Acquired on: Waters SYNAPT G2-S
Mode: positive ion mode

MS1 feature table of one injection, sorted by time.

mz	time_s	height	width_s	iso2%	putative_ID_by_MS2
232.0365	771	2.3e4	12	-
151.0866	771	1.4e4	12	-
184.0735	780	3.4e6	14	1	C5H15NO4P+
104.1070	780	2.1e5	26	-
262.0503	780	3.7e4	17	-
222.0289	780	2.8e4	14	-
206.0551	780	2.5e4	14	-
166.0627	780	1.8e4	14	-
250.0930	783	2.1e4	17	-
399.1430	788	1.1e4	17	-
295.1493	788	1.1e4	30	-
759.3687	801	9.9e3	21	-
746.2079	822	2.6e4	14	-
848.4790	822	1.0e4	38	-
848.6332	822	9.0e3	21	-
848.5609	822	7.5e3	30	-
841.9539	827	1.5e4	21	-
841.9052	827	1.3e4	21	-
802.0930	827	1.0e4	21	-
842.1563	827	7.8e3	39	-
807.2921	827	7.7e3	17	-
799.5260	831	3.2e4	12	-
799.3824	831	2.3e4	16	28
839.4125	831	2.2e4	47	-
767.0054	831	1.0e4	30	-
801.2905	831	1.0e4	12	-
800.5748	831	1.0e4	30	-
785.5918	831	1.0e4	47	-
766.7538	831	1.0e4	35	-
785.9944	831	9.8e3	21	-
832.4011	831	9.3e3	34	-
832.6552	831	9.1e3	38	-
801.5305	831	8.0e3	38	-
839.4544	834	4.0e4	21	-
839.5019	834	4.0e4	21	-
839.3535	834	3.6e4	17	-
839.5546	834	3.3e4	16	26
763.1390	834	3.1e4	17	-
799.6235	834	3.0e4	16	-
763.3689	834	3.0e4	17	-
799.4285	834	3.0e4	21	-
839.6060	834	3.0e4	21	-
763.1842	834	3.0e4	16	-
730.0454	834	2.7e4	12	-
839.2997	834	2.6e4	12	-
839.6538	834	2.5e4	21	-
763.0917	834	2.4e4	21	-
839.2519	834	2.3e4	21	-
730.1309	834	2.1e4	21	-
730.0011	834	1.7e4	12	-
799.7639	834	1.6e4	21	-
763.0483	834	1.3e4	12	-
841.3539	834	1.3e4	21	-
763.0026	834	1.1e4	26	-
841.5051	834	1.0e4	21	-
785.7897	834	9.9e3	26	-
841.1989	834	7.6e3	51	-
808.7444	839	2.5e4	17	-
808.7961	839	2.5e4	26	-
808.8441	839	2.5e4	21	-
808.6942	839	2.4e4	14	-
808.9454	839	2.1e4	17	-
808.9953	839	2.0e4	21	-
808.8943	839	2.0e4	17	-
770.4671	839	1.5e4	22	-
770.3767	839	1.3e4	21	-
809.1460	839	1.1e4	14	-
705.1817	848	1.1e5	14	-
689.2078	848	4.4e4	14	-
761.8383	857	1.1e4	16	-
762.1234	857	1.0e4	16	-
771.0617	860	8.3e3	21	-
770.7283	864	1.2e4	25	-
770.5608	864	9.9e3	16	-
660.7682	864	7.5e3	16	-
822.4291	873	1.1e4	17	-
615.3465	886	1.3e4	38	-
309.1647	890	1.8e4	21	-
225.1231	890	1.1e4	21	-
347.1206	890	1.1e4	38	-
765.0880	890	1.0e4	26	-
273.1440	890	8.2e3	16	-
116.0708	894	1.0e4	45	-
203.1502	899	1.2e5	45	-
158.1289	899	9.2e3	42	-
605.3070	902	3.8e4	12	-
404.1740	907	1.4e4	34	-
266.1594	911	1.7e4	21	-
246.1811	916	8.3e3	42	-
832.2387	920	7.5e4	33	68
627.1983	928	1.1e4	20	-
815.6485	945	1.4e4	25	-
841.6655	945	1.4e4	29	-
789.6334	945	8.6e3	25	20
355.0692	948	3.0e4	164	-
829.6644	948	1.5e4	24	-
803.6496	948	1.2e4	24	21
415.0355	948	7.9e3	205	26
843.6799	952	2.0e4	29	-
281.0508	952	2.0e4	181	16
817.6644	952	1.7e4	29	22
341.0174	952	1.4e4	103	26
429.0874	952	1.2e4	98	33
831.6791	957	1.8e4	29	23
845.6945	960	2.0e4	29	21
824.7669	960	8.1e3	32	15
758.2191	1026	6.4e4	251	58
684.2003	1026	5.7e4	233	50
612.1806	1026	1.1e4	316	-
761.2180	1043	1.8e4	254	18
687.1988	1063	1.2e4	226	-
